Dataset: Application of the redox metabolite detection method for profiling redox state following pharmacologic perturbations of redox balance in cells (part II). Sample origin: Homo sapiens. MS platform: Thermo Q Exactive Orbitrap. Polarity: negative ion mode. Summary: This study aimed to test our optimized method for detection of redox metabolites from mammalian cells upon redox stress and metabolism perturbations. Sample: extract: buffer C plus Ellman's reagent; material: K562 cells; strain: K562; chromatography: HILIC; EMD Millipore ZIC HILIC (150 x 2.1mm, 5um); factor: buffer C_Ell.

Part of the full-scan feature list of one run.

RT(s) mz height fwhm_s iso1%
244 258.008 2.4e6 6 -
244 258.028 2.3e6 6 -
244 395.178 1.7e6 11 -
244 416.948 1.6e6 19 -
244 189.979 1.5e6 13 -
244 394.884 1.4e6 4 -
244 212.984 1.3e6 13 -
246 185.969 1.5e6 17 -
246 234.985 1.5e6 8 -
246 235.977 1.2e6 6 -
248 122.991 5.0e7 11 -
248 197.481 2.9e6 13 -
250 215.995 7.5e6 49 -
250 135.986 6.5e6 57 -
250 94.996 4.1e6 47 -
250 123.986 3.8e6 17 -
250 262.984 3.4e6 18 -
250 153.988 2.2e6 17 -
250 231.995 1.6e6 13 -
252 140.990 2.6e6 11 -
252 87.996 2.1e6 15 -
252 259.970 2.0e6 6 -
252 395.054 1.4e6 15 -
252 233.986 1.4e6 8 -
252 286.972 1.3e6 13 -
254 138.986 3.9e8 23 -
254 122.991 5.0e7 8 -
254 175.010 5.3e6 49 -
254 257.871 3.5e6 17 -
254 112.987 3.3e6 51 -
254 258.032 2.3e6 6 -
254 189.992 1.8e6 21 -
254 258.548 1.1e6 8 -
256 395.995 1.4e6 25 -
257 232.993 4.5e6 10 -
258 227.000 1.4e6 6 -
259 230.981 1.0e7 44 -
259 174.984 5.9e6 40 -
259 164.989 3.9e6 34 -
259 258.008 2.3e6 23 -
259 234.985 1.3e6 6 -
260 257.935 3.4e6 11 -
260 394.877 1.7e6 8 -
261 350.976 8.2e7 47 -
261 140.982 2.0e7 30 -
261 154.985 1.2e7 30 -
261 217.987 7.3e6 45 -
261 171.988 6.9e6 32 -
261 199.983 5.9e6 47 -
261 214.987 4.8e6 47 -
261 168.046 3.1e6 38 -
261 168.984 3.0e6 51 -
261 159.985 2.8e6 17 -
261 202.987 2.5e6 25 -
261 286.971 2.3e6 5 -
262 230.990 4.7e7 47 -
263 196.979 4.2e7 49 -
263 231.983 3.4e7 48 14
263 213.992 1.8e7 47 -
263 228.013 1.7e7 47 -
263 170.995 9.6e6 42 -
263 177.979 4.7e6 42 -
263 258.093 4.1e6 13 -
263 111.994 3.0e6 38 -
263 243.986 2.7e6 23 -
263 123.999 2.4e6 13 -
263 153.989 2.2e6 11 -
263 184.023 2.1e6 21 -
263 207.983 2.0e6 8 -
263 260.003 1.2e6 8 -
265 394.987 1.4e7 34 -
265 352.971 7.9e6 45 -
265 276.982 6.4e6 25 -
265 201.992 4.9e6 42 -
265 197.977 3.6e6 38 -
267 139.989 3.4e7 49 -
267 257.993 2.1e7 46 -
267 153.993 2.0e7 55 -
267 261.973 7.7e6 25 -
267 151.981 6.7e6 25 -
267 155.993 6.1e6 34 -
267 258.028 3.4e6 14 -
267 229.016 2.5e6 6 -
267 228.996 2.2e6 29 -
267 154.963 2.0e6 8 -
267 305.979 1.5e6 13 -
268 261.533 2.0e6 47 -
269 122.991 5.4e7 8 -
269 231.990 3.3e7 48 -
269 232.974 2.4e7 47 -
269 227.005 2.3e7 46 -
269 172.023 1.1e7 51 -
269 124.994 1.0e7 40 -
269 203.995 8.9e6 47 -
269 277.976 7.2e6 47 -
269 171.015 5.6e6 47 -
269 228.979 5.1e6 17 -
269 309.985 4.2e6 40 -
269 139.985 4.1e6 49 -
269 174.002 3.9e6 30 -
269 306.967 2.0e6 11 -
269 78.906 2.0e6 30 -
269 395.015 1.5e6 11 -
271 261.980 2.6e7 49 -
271 106.996 4.3e6 23 -
271 256.974 3.7e6 14 -
271 87.996 3.1e6 15 -
271 257.933 2.4e6 11 -
271 88.105 2.1e6 32 -
273 394.872 1.4e6 8 -
274 308.981 2.6e7 46 -
274 212.984 2.6e6 36 -
274 233.977 2.3e6 29 -
274 176.984 1.9e6 17 -
274 258.016 1.7e6 4 -
274 395.053 1.7e6 22 -
274 278.985 1.1e6 8 -
275 395.995 1.9e6 21 -
276 257.982 3.7e9 48 14
276 138.986 4.8e8 30 -
276 152.989 2.7e8 55 -
276 122.991 6.1e7 15 9
276 307.989 3.9e7 45 10
276 199.010 2.2e7 47 -
276 351.979 1.2e7 45 -
276 198.990 1.0e7 49 -
276 244.973 1.0e7 21 -
276 394.931 8.1e6 21 -
276 398.968 7.9e6 19 -
276 245.982 5.6e6 19 -
276 162.002 5.1e6 49 -
276 201.021 3.8e6 47 -
276 123.986 3.0e6 19 -
276 228.008 2.2e6 11 -
276 277.995 2.1e6 13 -
276 140.991 1.9e6 19 -
276 306.962 1.5e6 11 -
277 275.973 6.0e6 47 -
277 231.995 1.5e6 6 -
278 394.966 3.0e9 51 16
278 790.942 3.7e8 38 33
278 169.992 1.2e8 49 -
278 260.981 4.5e7 48 -
278 257.968 2.8e7 45 -
278 260.992 2.4e7 40 14
278 154.985 1.3e7 23 -
278 258.000 1.2e7 40 -
278 87.885 1.2e7 36 -
278 87.883 9.9e6 36 -
278 98.743 5.1e6 53 -
278 398.956 5.1e6 41 -
278 321.985 4.0e6 14 -
278 87.996 3.9e6 11 -
278 229.959 3.8e6 11 -
278 197.983 3.5e6 17 -
278 226.009 3.3e6 7 -
278 241.974 2.9e6 4 -
278 153.989 2.1e6 13 -
278 233.986 1.5e6 4 -
279 234.970 2.8e6 13 -
280 229.987 3.7e8 48 -
280 306.986 3.1e8 47 -
280 259.984 3.0e8 48 9
280 153.997 1.3e8 49 6
280 197.987 1.2e8 49 -
280 110.991 5.6e7 49 7
280 397.964 4.2e7 46 -
280 257.996 2.9e7 47 13
280 394.993 2.0e7 47 -
280 107.991 1.7e7 66 -
280 205.987 1.5e7 47 12
280 276.988 1.2e7 32 -
280 204.979 9.2e6 45 -
280 258.004 6.1e6 37 -
280 124.987 4.0e6 38 -
280 138.992 3.7e6 13 -
280 168.984 3.6e6 17 -
280 395.008 3.2e6 36 -
280 200.013 2.6e6 30 -
280 154.963 2.6e6 11 -
281 261.525 1.5e6 47 -
282 259.977 3.4e8 48 -
282 275.980 7.8e7 48 -
282 273.976 7.1e7 47 14
282 303.975 5.7e7 47 16
282 200.018 3.0e7 51 -
282 257.970 2.0e7 42 -
282 242.982 2.0e7 48 -
282 138.020 1.6e7 47 -
282 233.982 9.8e6 45 -
282 216.979 8.6e6 49 -
282 257.959 5.5e6 41 -
282 134.007 4.5e6 34 -
282 201.002 4.2e6 53 -
282 225.997 4.1e6 42 -
282 123.999 3.3e6 11 -
282 159.985 2.9e6 13 -
282 214.995 2.7e6 8 -
282 301.012 2.6e6 6 -
282 184.023 2.2e6 13 -
